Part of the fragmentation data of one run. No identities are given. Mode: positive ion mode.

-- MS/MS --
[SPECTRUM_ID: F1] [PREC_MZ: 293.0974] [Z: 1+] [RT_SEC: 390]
Ion m/z,Abund
275.2079,5
249.0494,5
247.1468,64
132.1486,100

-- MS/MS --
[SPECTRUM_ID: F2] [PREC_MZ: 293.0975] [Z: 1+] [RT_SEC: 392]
Ion m/z,Abund
275.2282,4
249.1125,5
247.1245,61
132.1670,100

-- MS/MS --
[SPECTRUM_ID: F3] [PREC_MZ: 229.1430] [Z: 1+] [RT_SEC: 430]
Ion m/z,Abund
211.1337,100
193.1149,12
147.1189,44
141.1050,4
129.1034,34
83.1162,4

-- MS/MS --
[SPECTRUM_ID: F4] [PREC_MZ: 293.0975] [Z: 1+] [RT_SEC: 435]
Ion m/z,Abund
249.0822,5
247.1306,65
132.1629,100

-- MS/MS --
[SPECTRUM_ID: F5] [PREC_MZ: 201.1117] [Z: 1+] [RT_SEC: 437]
Ion m/z,Abund
183.0708,100
147.0249,8
129.0493,96
111.0837,30
101.0747,4

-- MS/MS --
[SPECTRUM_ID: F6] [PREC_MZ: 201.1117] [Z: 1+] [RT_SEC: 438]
Ion m/z,Abund
183.1037,100
147.1060,7
129.0881,92
111.1270,29
101.1124,4

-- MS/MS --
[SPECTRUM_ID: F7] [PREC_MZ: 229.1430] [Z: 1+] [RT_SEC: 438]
Ion m/z,Abund
211.1396,100
193.2087,11
147.0488,44
141.1214,4
129.1028,37
111.0838,8

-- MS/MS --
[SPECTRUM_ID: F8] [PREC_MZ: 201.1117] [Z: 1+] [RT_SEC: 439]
Ion m/z,Abund
183.0764,100
147.0847,7
129.0690,99
111.0517,30

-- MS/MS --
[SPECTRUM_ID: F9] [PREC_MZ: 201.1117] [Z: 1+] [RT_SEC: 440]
Ion m/z,Abund
183.0980,100
147.0536,7
129.0421,93
111.0701,31
101.0549,4

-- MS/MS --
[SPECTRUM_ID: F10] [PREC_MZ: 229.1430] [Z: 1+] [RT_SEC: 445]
Ion m/z,Abund
211.1590,100
193.1425,13
147.1129,44
129.1041,39
111.1309,7

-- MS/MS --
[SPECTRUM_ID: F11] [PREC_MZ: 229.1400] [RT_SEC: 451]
Ion m/z,Abund
215.1842,5
211.1467,100
193.1036,12
147.0665,46
141.1034,5
129.0570,35
83.1180,5

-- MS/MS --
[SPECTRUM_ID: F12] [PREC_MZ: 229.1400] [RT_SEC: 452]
Ion m/z,Abund
215.1620,6
211.1300,100
193.1146,10
147.0773,41
141.1559,4
129.0852,33
111.0985,6

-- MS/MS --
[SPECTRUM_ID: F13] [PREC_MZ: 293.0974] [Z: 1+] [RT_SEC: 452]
Ion m/z,Abund
275.1960,4
249.0443,4
247.1083,60
132.1182,100

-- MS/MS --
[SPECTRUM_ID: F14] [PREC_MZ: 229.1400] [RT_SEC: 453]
Ion m/z,Abund
215.1523,7
211.1588,100
193.0999,14
147.0710,46
141.1127,4
129.0615,37
111.0998,8
83.1031,5

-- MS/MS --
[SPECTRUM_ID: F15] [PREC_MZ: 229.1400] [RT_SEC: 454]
Ion m/z,Abund
215.1370,6
211.1256,100
193.0896,13
147.0529,40
141.1198,5
129.0504,38
111.0469,6
83.1082,5

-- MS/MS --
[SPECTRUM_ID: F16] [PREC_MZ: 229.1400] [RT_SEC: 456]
Ion m/z,Abund
215.1420,7
211.0854,100
193.1121,11
147.0558,48
141.1087,4
129.0905,35
111.0683,7
83.0753,5

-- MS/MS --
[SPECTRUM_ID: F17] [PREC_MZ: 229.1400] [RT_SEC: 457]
Ion m/z,Abund
215.2032,5
211.1640,100
193.1577,14
147.1144,47
129.1039,36
111.1097,6

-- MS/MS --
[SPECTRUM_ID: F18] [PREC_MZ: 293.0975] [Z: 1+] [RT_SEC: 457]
Ion m/z,Abund
275.2151,5
249.0697,5
247.1349,64
132.1383,100

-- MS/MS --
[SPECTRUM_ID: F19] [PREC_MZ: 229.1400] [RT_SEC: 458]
Ion m/z,Abund
215.1322,5
211.1262,100
193.1097,13
147.0679,48
141.0915,4
129.0624,41
111.0846,8
83.1051,5

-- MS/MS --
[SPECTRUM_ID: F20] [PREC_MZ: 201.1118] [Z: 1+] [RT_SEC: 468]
Ion m/z,Abund
183.0540,100
168.9835,4
154.9774,4
147.0619,7
129.0441,95
111.0619,27
101.1410,4

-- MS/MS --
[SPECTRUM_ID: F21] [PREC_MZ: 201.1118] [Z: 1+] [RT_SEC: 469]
Ion m/z,Abund
183.0928,100
169.0410,5
155.0327,5
147.0469,7
129.0783,98
111.0704,29

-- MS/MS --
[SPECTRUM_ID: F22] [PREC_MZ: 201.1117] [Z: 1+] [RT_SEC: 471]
Ion m/z,Abund
183.1048,99
155.0063,5
147.0626,8
129.0681,100
111.0622,29

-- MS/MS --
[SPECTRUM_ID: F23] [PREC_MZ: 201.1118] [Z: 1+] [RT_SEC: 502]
Ion m/z,Abund
183.0538,100
170.9792,8
169.0312,5
155.0153,14
147.1310,7
129.0575,99
111.0751,29
101.1044,4

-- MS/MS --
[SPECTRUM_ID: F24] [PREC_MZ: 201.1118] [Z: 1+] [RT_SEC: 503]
Ion m/z,Abund
183.0889,100
170.9782,7
169.0175,6
155.0318,14
147.0496,7
129.0369,88
111.0844,28

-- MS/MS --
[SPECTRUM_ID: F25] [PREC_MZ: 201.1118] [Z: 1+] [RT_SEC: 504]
Ion m/z,Abund
183.1429,100
171.0187,10
169.0924,6
155.0953,14
147.1348,7
129.1241,93
111.1386,27

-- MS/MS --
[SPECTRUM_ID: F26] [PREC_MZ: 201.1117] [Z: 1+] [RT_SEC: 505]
Ion m/z,Abund
183.1026,100
171.0091,8
169.0172,5
155.0624,15
147.0846,7
129.0944,93
111.1071,29

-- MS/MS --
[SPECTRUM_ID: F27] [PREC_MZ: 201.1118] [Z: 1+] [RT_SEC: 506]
Ion m/z,Abund
183.0709,100
171.0167,8
169.0228,5
155.0246,14
147.1280,9
129.0454,97
111.0812,26

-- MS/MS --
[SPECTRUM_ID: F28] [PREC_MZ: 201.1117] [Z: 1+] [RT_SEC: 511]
Ion m/z,Abund
183.0904,100
173.0324,4
170.9915,11
169.0598,7
157.0169,6
155.0400,19
147.1035,7
129.1072,99
111.0918,28

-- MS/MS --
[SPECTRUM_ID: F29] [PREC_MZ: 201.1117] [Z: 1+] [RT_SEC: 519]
Ion m/z,Abund
183.0979,100
171.0150,10
169.1440,6
157.0425,4
155.0791,15
147.0661,8
129.1014,95
111.1059,28

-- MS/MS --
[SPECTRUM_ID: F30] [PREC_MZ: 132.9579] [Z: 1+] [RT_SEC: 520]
Ion m/z,Abund
115.0325,5
105.0689,11
101.0465,39
88.9845,100
88.1106,7
87.0759,18

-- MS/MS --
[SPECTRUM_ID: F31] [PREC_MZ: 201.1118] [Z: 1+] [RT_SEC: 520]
Ion m/z,Abund
183.1093,100
171.0022,8
169.0369,5
155.0656,12
147.0663,6
129.0971,90
111.1023,28

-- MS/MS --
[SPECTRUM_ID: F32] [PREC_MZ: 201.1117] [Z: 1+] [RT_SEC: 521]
Ion m/z,Abund
183.0692,100
170.9771,7
169.0364,6
157.0995,5
155.0521,12
147.1146,7
129.0800,91
111.1021,28

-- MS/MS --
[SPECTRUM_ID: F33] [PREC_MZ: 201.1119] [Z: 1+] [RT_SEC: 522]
Ion m/z,Abund
183.0968,100
173.1157,4
171.0158,6
169.0375,4
155.0739,11
147.0662,7
129.0874,94
111.0983,26

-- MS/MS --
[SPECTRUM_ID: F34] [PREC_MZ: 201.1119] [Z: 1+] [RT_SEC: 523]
Ion m/z,Abund
183.1045,100
171.0262,7
169.0202,7
157.1099,5
155.0714,10
147.0997,6
129.0747,94
111.1038,28

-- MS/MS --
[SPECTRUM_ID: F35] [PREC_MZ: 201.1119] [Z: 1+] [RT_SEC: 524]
Ion m/z,Abund
183.1377,100
171.0301,5
169.0702,6
155.0742,10
147.1467,7
129.0914,97
111.1291,29

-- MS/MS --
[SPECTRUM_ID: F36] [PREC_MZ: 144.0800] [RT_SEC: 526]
Ion m/z,Abund
127.0945,90
126.0641,41
117.1423,39
116.1136,18
115.1121,7
112.0510,100
103.0071,8
100.9718,20
99.0915,37
84.0894,40

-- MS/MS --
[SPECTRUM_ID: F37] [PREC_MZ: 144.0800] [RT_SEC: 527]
Ion m/z,Abund
127.0279,100
126.1691,19
117.1578,25
112.1102,53
102.1006,7
99.0721,14
88.0981,6

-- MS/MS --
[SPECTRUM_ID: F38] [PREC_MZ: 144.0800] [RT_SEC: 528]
Ion m/z,Abund
128.0623,5
127.1263,100
117.1327,54
112.1422,26
102.1142,6
101.1125,18
98.0807,29
84.0999,18

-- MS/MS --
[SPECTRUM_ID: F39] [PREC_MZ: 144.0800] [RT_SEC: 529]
Ion m/z,Abund
127.0255,100
117.1346,59
112.0935,35
111.0601,5
102.0730,8
99.1262,42
86.0771,5

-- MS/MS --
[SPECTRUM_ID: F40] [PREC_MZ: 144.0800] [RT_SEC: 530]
Ion m/z,Abund
127.1071,100
117.1460,38
112.1371,40
101.0425,10
86.0401,10

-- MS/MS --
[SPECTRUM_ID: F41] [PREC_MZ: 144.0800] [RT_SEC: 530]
Ion m/z,Abund
127.0012,100
126.0986,18
117.1501,36
116.1423,9
115.1397,5
101.0853,11
85.0810,6

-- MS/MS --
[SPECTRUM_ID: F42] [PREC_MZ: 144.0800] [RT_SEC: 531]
Ion m/z,Abund
128.0198,4
127.1089,100
126.0879,17
118.0540,6
117.1304,46
112.1458,29
101.0396,7

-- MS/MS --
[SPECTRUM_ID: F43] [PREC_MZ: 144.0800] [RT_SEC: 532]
Ion m/z,Abund
129.1195,5
128.0550,5
127.1040,100
102.0774,8
100.0600,6

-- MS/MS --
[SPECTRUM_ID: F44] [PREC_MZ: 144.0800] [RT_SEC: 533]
Ion m/z,Abund
127.0884,100
126.1046,13
115.0339,8
112.1176,26
111.1298,8
109.1078,5
100.9259,9
99.1129,29

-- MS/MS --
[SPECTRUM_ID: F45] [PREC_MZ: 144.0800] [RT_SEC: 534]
Ion m/z,Abund
127.9116,5
127.0293,100
126.1345,22
117.1601,30
115.0423,7
112.1191,32
100.9414,15
99.1190,23
87.9594,5
84.1080,17

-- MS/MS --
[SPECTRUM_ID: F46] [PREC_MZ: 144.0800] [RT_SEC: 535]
Ion m/z,Abund
127.0819,100
126.1513,15
101.1098,6

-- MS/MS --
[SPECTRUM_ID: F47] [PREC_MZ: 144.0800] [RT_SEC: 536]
Ion m/z,Abund
130.0383,4
127.0836,100
117.1243,17
112.1174,38
101.0763,7

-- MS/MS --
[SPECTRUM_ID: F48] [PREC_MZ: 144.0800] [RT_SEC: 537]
Ion m/z,Abund
127.1138,100
111.1311,5
101.0843,4
98.1017,15

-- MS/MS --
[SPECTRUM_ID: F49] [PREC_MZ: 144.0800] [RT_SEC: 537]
Ion m/z,Abund
127.0765,100
126.1102,16
117.0449,7
115.1402,6
102.1240,7
101.0749,8
99.1131,28
84.1041,12

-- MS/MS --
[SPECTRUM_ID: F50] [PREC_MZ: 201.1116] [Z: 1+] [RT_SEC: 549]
Ion m/z,Abund
183.0829,100
173.0562,5
169.1109,5
155.1245,4
147.0675,7
129.0706,94
111.0938,27

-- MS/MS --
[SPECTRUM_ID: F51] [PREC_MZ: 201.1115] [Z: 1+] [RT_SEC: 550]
Ion m/z,Abund
183.1228,100
173.0696,5
169.0687,7
155.1181,4
147.1467,7
129.0487,89
111.0734,25

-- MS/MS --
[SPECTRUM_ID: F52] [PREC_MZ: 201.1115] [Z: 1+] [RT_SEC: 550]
Ion m/z,Abund
183.1235,100
173.0670,6
169.0534,6
155.1605,5
147.0645,6
129.0647,92
111.0942,27

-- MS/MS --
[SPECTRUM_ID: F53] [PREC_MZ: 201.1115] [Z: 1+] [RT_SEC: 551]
Ion m/z,Abund
183.1164,100
173.1419,6
169.0588,7
157.1476,5
155.1613,4
147.0749,7
129.1105,88
111.1345,27

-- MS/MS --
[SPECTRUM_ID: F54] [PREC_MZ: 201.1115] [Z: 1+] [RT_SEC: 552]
Ion m/z,Abund
183.0822,100
173.0809,7
168.9474,9
155.0446,5
147.1465,7
129.0740,86
111.0484,28

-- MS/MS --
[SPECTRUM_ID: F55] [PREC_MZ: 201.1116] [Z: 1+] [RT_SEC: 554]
Ion m/z,Abund
183.0781,100
173.1358,5
170.9969,5
169.0455,8
155.1229,6
147.1039,7
129.0742,87
111.0553,24

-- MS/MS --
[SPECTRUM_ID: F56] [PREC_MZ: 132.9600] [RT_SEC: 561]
Ion m/z,Abund
105.1037,11
101.0303,30
89.0103,100
87.0404,14

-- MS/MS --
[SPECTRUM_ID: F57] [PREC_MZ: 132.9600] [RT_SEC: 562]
Ion m/z,Abund
105.1056,14
101.0373,37
90.1061,5
89.0017,100
87.1090,9

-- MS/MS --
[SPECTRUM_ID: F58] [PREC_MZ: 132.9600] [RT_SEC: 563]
Ion m/z,Abund
100.9940,36
88.9386,100
87.0556,10
86.1195,4

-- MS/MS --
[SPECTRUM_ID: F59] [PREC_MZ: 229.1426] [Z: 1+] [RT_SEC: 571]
Ion m/z,Abund
211.1345,100
196.9846,6
193.0844,12
187.1419,5
181.1107,11
147.0712,48
141.0556,4
129.1039,37
111.0986,8

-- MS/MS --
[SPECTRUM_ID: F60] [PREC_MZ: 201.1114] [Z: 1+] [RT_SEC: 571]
Ion m/z,Abund
183.1132,100
173.1070,5
169.0242,7
155.0598,6
147.1172,7
129.0116,93
111.0740,27

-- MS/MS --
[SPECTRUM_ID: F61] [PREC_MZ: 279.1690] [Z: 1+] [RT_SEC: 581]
Ion m/z,Abund
261.2210,7
233.2338,17
205.0560,6
166.1228,100
149.0473,4

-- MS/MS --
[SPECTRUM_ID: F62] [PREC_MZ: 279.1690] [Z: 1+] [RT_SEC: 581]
Ion m/z,Abund
261.1987,8
233.1617,17
205.0103,5
166.0918,100
149.0236,4
120.1106,7
86.1075,60

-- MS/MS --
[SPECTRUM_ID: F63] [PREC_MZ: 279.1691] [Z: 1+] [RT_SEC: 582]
Ion m/z,Abund
261.2349,8
233.1833,19
205.0314,6
166.0976,100
149.0362,4
120.1028,7
86.1097,60

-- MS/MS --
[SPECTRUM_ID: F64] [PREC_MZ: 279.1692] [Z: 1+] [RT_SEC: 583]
Ion m/z,Abund
261.1784,7
233.1648,18
205.0095,6
166.1045,100
149.0111,4
120.0808,6
86.1118,61

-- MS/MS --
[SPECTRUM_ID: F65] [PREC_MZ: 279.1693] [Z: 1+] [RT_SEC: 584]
Ion m/z,Abund
261.1605,8
233.1865,18
205.0298,7
166.0812,100
149.0058,6
120.1503,7

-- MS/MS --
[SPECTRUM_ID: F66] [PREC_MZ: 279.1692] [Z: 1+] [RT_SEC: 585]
Ion m/z,Abund
261.1927,8
233.2053,20
205.0359,7
166.0899,100
149.0745,7
120.1156,6

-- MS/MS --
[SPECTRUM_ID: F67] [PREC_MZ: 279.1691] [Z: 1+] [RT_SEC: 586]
Ion m/z,Abund
261.1787,8
233.1801,19
205.0157,7
166.0630,100
149.0611,7
120.0966,7
86.1135,62

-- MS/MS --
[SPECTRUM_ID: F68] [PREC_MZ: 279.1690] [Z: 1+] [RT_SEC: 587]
Ion m/z,Abund
261.2153,9
233.1974,20
205.0359,7
166.0814,100
149.0515,6
120.0946,6

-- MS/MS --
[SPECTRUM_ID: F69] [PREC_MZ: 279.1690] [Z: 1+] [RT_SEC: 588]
Ion m/z,Abund
261.2020,8
233.2033,17
205.0468,9
166.1483,100
149.0726,7
120.1552,6

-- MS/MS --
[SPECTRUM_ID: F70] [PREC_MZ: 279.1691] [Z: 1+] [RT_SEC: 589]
Ion m/z,Abund
261.2172,7
233.1585,18
205.0439,9
166.0727,100
149.0213,8
120.1175,5
86.1171,61

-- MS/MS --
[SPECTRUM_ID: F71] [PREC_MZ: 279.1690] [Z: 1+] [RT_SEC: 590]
Ion m/z,Abund
261.2286,9
233.2252,18
205.0475,11
166.1490,100
149.0710,9

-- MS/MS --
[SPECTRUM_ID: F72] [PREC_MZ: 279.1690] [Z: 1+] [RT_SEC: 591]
Ion m/z,Abund
261.2287,8
233.1688,19
205.0135,15
166.0666,100
149.0407,13
120.1002,5
86.1216,62

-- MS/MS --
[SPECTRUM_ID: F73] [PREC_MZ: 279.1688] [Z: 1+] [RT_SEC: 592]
Ion m/z,Abund
261.2381,12
233.1861,20
205.0446,19
166.1109,100
149.0568,19
120.1459,6

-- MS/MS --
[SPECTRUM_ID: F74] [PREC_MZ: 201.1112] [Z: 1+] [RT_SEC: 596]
Ion m/z,Abund
185.0936,6
183.1070,100
173.1120,11
171.0566,4
169.0031,10
155.0295,5
147.0715,6
129.0381,93
111.0737,24
101.1310,5

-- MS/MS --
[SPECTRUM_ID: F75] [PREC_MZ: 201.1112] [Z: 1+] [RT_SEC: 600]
Ion m/z,Abund
183.1011,100
173.1355,9
169.1472,10
159.1362,4
155.1563,6
147.0810,7
129.0570,84
111.0591,31

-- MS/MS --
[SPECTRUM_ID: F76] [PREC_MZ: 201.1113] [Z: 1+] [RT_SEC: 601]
Ion m/z,Abund
183.0932,100
173.0342,9
171.0579,4
168.9846,9
159.1548,6
155.0874,6
147.0910,10
129.0874,97
111.0878,34
101.0949,7

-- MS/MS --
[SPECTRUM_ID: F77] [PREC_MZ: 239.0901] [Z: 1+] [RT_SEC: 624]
Ion m/z,Abund
221.0827,88
193.0654,61
179.0697,100

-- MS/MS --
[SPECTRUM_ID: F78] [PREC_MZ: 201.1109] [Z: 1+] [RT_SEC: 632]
Ion m/z,Abund
184.0809,4
183.0947,100
173.1581,9
169.0956,5
147.1378,6
129.0327,80
111.0488,27
101.1094,4

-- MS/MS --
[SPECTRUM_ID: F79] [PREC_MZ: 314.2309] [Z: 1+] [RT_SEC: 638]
Ion m/z,Abund
255.2133,100
153.1469,20
135.1732,10

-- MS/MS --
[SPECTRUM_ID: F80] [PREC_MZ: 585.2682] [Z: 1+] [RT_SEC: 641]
Ion m/z,Abund
569.2271,100
568.2841,81
550.8768,35
449.7280,12
301.8185,37
298.0469,14
288.0391,46
286.2028,82
283.1890,20
268.2118,16

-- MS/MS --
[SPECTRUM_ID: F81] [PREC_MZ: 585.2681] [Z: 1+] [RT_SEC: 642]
Ion m/z,Abund
569.0628,90
568.1644,100
550.4319,33
524.4347,11
300.2075,78
297.9184,9
287.9434,50
286.0213,97
282.9716,25
268.0287,21

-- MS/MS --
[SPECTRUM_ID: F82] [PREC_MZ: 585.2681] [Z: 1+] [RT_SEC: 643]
Ion m/z,Abund
569.1725,59
568.2780,90
550.4562,24
524.4832,8
299.6759,100
287.8777,35
286.0047,77
284.9279,7
282.9291,20
268.0813,17

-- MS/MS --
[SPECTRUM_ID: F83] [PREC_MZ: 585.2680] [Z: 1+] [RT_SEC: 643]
Ion m/z,Abund
569.0968,69
568.2057,100
550.3994,24
524.4317,7
456.4476,7
300.2482,55
287.8311,37
285.8869,83
282.9789,21
267.9897,18

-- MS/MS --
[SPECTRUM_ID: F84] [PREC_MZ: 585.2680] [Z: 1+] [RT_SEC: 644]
Ion m/z,Abund
568.9094,100
568.0110,59
550.3902,24
524.4706,8
300.2648,56
297.8141,7
287.8572,38
285.9303,81
282.9738,20
268.0190,17

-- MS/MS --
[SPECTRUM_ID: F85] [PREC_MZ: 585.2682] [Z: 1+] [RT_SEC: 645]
Ion m/z,Abund
568.9567,100
568.0647,73
550.4250,27
300.2993,47
297.8157,8
287.8876,38
285.9828,77
285.1832,16
282.8775,24
267.9968,20

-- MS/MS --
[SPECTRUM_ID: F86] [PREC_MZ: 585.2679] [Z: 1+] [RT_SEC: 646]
Ion m/z,Abund
568.8799,100
567.9883,69
550.3204,25
300.0894,62
297.7794,8
287.7863,38
285.9400,75
285.2096,11
282.7776,23
267.9804,17

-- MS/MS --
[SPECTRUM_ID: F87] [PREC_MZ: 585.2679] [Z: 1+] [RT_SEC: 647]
Ion m/z,Abund
568.9649,100
568.0626,68
550.4064,24
524.4173,8
300.3019,47
287.8759,36
285.9941,75
285.1846,14
282.9565,21
268.0104,20

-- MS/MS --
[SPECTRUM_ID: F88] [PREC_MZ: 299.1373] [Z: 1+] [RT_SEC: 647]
Ion m/z,Abund
284.1965,29
282.2181,17
281.2296,8
271.2459,100
257.2384,17
255.2396,14
254.2139,16
240.1864,20
239.2116,17
226.1613,10

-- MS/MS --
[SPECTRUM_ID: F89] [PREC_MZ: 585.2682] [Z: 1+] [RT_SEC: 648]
Ion m/z,Abund
569.1859,69
568.2673,100
550.4809,26
524.5569,8
300.3408,57
297.9958,10
287.9804,40
286.0056,84
282.9627,24
268.0439,20

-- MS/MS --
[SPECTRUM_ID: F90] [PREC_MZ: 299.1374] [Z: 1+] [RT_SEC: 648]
Ion m/z,Abund
284.1904,27
282.2083,14
281.2249,8
271.2228,100
257.1985,14
255.2146,14
254.1944,15
240.1837,18
239.1888,16
226.1551,11

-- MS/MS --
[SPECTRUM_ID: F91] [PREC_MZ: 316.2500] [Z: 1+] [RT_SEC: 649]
Ion m/z,Abund
257.2455,100
256.2773,11
155.1709,20

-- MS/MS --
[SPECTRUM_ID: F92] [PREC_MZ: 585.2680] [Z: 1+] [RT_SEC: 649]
Ion m/z,Abund
569.0700,62
568.1818,100
550.3637,21
300.1640,53
297.7922,9
287.8311,31
285.8710,74
284.9781,10
282.9467,18
267.9315,17

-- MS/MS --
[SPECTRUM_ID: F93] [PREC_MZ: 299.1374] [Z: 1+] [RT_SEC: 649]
Ion m/z,Abund
284.2158,27
282.2068,16
281.2481,10
271.2453,100
257.2234,17
255.2302,15
254.2170,16
240.1828,20
239.1794,17
226.1851,15

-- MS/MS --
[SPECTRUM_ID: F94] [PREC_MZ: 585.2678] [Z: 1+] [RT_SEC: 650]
Ion m/z,Abund
569.0308,82
568.1366,100
550.3391,25
300.2133,51
297.6986,11
287.8040,33
285.8461,80
285.1127,8
282.8611,24
267.9151,22

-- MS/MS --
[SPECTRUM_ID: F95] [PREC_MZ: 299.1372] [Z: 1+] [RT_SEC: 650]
Ion m/z,Abund
284.2521,28
282.2293,16
281.2632,9
271.2473,100
257.2491,17
255.2523,20
254.2310,15
240.2259,22
239.2049,17
226.1923,14

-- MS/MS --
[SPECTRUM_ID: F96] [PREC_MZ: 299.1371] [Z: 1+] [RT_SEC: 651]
Ion m/z,Abund
284.1998,26
282.2202,15
272.2497,10
271.2427,100
257.2274,19
255.2303,18
254.2088,16
240.1839,23
239.1852,19
226.1887,14

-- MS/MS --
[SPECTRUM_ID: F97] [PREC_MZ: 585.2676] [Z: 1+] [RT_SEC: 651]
Ion m/z,Abund
569.0775,70
568.2072,100
550.4291,20
300.1848,43
286.8777,8
285.7136,65
285.0985,8
282.8518,18
267.9422,19
225.7904,7

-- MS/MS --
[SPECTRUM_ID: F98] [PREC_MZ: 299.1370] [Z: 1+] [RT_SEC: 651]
Ion m/z,Abund
284.2081,27
282.2151,14
281.2410,10
271.2456,100
257.2363,18
255.2148,19
254.2118,16
240.1918,23
239.1761,20
226.1842,14

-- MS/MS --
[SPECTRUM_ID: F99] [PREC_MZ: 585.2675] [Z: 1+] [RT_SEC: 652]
Ion m/z,Abund
568.9149,82
568.1032,100
550.2914,20
524.3606,6
462.3315,5
456.3185,6
449.3618,6
299.8692,82
299.2316,68
239.8121,6

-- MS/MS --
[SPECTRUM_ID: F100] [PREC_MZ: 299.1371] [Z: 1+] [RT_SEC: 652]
Ion m/z,Abund
284.1954,29
282.1901,15
272.1979,14
271.2068,100
257.1839,20
255.2114,18
254.2037,17
240.1555,24
239.1901,20
226.1637,15

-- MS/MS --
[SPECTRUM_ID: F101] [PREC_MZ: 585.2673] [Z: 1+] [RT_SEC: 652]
Ion m/z,Abund
568.8189,100
568.0137,74
550.2736,18
524.3034,5
462.3185,5
456.3531,5
449.3676,5
301.3363,13
300.0111,46
299.3696,98

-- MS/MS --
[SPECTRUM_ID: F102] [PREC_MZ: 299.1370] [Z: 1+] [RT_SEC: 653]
Ion m/z,Abund
284.2084,27
282.2072,16
272.1903,12
271.2214,100
257.1874,19
255.2320,17
254.2031,15
240.2027,21
239.1614,19
226.1553,14

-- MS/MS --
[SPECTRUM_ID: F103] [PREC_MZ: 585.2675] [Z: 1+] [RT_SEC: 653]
Ion m/z,Abund
569.6001,5
568.8873,61
568.1774,100
550.2820,16
524.3354,5
462.3427,5
456.3724,4
449.3800,5
301.3340,11

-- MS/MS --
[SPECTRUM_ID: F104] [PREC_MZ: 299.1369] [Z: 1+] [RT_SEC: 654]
Ion m/z,Abund
284.2198,28
282.2549,17
272.2348,11
271.2422,100
257.2244,17
255.2233,16
254.2039,17
240.1853,20
239.2148,19
226.1702,15

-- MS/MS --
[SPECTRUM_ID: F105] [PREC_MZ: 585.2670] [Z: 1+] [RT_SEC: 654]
Ion m/z,Abund
569.5417,5
568.8947,37
568.2028,100
550.3001,11
462.3036,4
301.3257,8
287.3530,16

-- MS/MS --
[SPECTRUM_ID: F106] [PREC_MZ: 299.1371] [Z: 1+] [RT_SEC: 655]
Ion m/z,Abund
284.2410,28
282.2307,16
272.2206,13
271.2749,100
257.2388,17
255.2547,18
254.2468,15
240.1714,22
239.2100,18
226.1909,14

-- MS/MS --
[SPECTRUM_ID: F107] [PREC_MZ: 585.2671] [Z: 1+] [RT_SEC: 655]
Ion m/z,Abund
568.9427,41
568.2090,100
550.3111,11
449.3452,4
301.3416,9

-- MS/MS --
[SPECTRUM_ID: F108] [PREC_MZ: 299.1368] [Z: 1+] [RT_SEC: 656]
Ion m/z,Abund
284.1948,26
282.1742,16
272.1884,12
271.1733,100
257.1522,16
255.2126,17
254.1732,16
240.1754,23
239.1549,18
226.1238,12

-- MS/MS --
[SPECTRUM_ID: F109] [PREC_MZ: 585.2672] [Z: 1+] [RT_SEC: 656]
Ion m/z,Abund
568.9355,40
568.2106,100
550.3414,9
301.3603,8

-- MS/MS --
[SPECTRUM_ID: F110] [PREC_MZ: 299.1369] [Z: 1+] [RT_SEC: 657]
Ion m/z,Abund
284.1776,28
282.2010,16
272.1815,13
271.2056,100
257.2012,16
255.2158,18
254.1727,16
240.1541,23
239.1845,19
226.1488,15

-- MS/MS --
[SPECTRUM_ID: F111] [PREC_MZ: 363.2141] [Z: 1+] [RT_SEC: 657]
Ion m/z,Abund
345.3272,57
327.3245,100
309.3074,64
297.3005,24
291.2823,17
285.2773,9
281.2838,16
269.2942,14
267.2697,29
121.1187,11

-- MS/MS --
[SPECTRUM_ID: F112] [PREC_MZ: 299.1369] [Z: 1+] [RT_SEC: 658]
Ion m/z,Abund
284.1458,27
282.1862,17
272.1914,13
271.2267,100
257.1895,17
255.1763,16
254.1606,17
240.1741,22
239.1566,17
226.1535,12

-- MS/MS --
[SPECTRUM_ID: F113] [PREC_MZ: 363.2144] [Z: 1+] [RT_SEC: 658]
Ion m/z,Abund
345.3128,58
327.2786,100
309.2614,60
297.2907,21
291.2776,16
281.2706,18
279.2328,10
269.2715,15
267.2639,27
121.0982,11

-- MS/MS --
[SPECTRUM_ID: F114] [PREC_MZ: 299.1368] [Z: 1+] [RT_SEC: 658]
Ion m/z,Abund
284.1698,28
282.2150,15
272.1898,12
271.2013,100
257.2129,16
255.2208,16
254.1933,16
240.1567,19
239.1588,18
226.1527,12

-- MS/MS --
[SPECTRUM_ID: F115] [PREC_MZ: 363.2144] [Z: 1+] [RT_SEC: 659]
Ion m/z,Abund
345.2789,60
327.3008,100
309.2711,58
297.3520,21
291.2695,18
281.2593,15
279.2322,9
269.2436,12
267.2523,30
121.1167,10

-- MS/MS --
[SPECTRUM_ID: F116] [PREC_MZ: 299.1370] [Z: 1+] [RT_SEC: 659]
Ion m/z,Abund
284.2100,27
282.2086,16
272.2022,14
271.2338,100
257.2134,19
255.2327,17
254.2094,17
240.1349,20
239.1903,14
226.1156,12

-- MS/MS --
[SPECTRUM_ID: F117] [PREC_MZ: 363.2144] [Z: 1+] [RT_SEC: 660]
Ion m/z,Abund
345.3361,55
327.3098,100
309.2913,65
297.2820,22
291.2526,19
281.2430,15
269.2576,14
267.2111,27
251.2281,8
121.0959,11

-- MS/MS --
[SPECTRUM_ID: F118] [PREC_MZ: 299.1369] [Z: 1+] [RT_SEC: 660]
Ion m/z,Abund
284.1754,28
282.2010,16
272.2022,14
271.2004,100
257.1848,17
255.2111,19
254.1822,16
240.1857,21
239.1952,18
226.1524,15

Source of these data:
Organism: Homo sapiens
MS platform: LTQ Orbitrap Velos (Thermo Scientific)
Study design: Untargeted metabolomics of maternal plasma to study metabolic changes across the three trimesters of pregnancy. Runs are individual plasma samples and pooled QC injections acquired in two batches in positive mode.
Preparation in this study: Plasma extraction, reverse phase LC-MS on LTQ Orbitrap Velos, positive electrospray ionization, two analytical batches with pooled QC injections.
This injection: material: maternal plasma
Title: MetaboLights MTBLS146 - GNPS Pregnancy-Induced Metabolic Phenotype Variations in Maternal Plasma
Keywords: Homo sapiens
